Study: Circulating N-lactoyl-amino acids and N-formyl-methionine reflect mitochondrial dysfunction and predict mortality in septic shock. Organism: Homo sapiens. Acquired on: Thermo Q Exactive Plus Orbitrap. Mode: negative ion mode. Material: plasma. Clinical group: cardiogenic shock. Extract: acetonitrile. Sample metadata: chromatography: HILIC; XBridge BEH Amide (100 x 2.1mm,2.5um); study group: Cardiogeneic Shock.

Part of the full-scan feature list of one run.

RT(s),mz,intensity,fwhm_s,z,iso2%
295,543.015,1.7e5,5,-,-
295,286.978,1.7e5,5,-,-
295,164.000,1.1e5,6,-,-
295,223.098,8.2e4,7,-,-
295,229.083,7.0e4,5,-,-
296,357.111,5.2e5,5,-,-
296,255.087,4.6e5,5,-,-
296,334.095,4.5e5,5,-,-
296,124.002,3.5e5,9,-,-
296,112.040,3.5e5,7,-,-
296,292.140,3.0e5,14,-,-
296,102.020,2.7e5,16,-,-
296,298.160,1.9e5,14,-,-
296,337.095,1.7e5,8,-,-
296,654.219,1.5e5,4,-,-
296,333.099,1.3e5,5,-,-
296,86.061,1.1e5,5,-,-
296,179.108,5.8e4,5,-,-
296,336.099,5.3e4,5,-,-
296,145.051,4.7e4,22,-,-
296,181.966,4.3e4,5,-,-
296,339.056,3.6e4,5,-,-
297,204.088,5.2e5,8,-,-
297,219.032,1.8e5,4,-,-
297,123.056,1.8e5,13,-,-
297,510.162,1.2e5,5,-,-
297,100.041,1.2e5,6,-,-
297,397.116,9.8e4,6,-,-
297,125.900,7.4e4,18,-,-
297,192.034,7.3e4,12,-,-
297,172.098,5.2e4,6,-,-
299,230.115,8.4e5,6,-,-
299,158.119,5.8e5,5,-,-
299,292.072,3.9e5,6,-,-
299,529.204,3.2e5,6,-,-
299,262.130,2.3e5,5,-,-
299,105.023,2.0e5,6,-,-
299,114.936,1.4e5,22,-,-
299,344.134,1.3e5,7,-,-
299,247.094,1.2e5,5,-,-
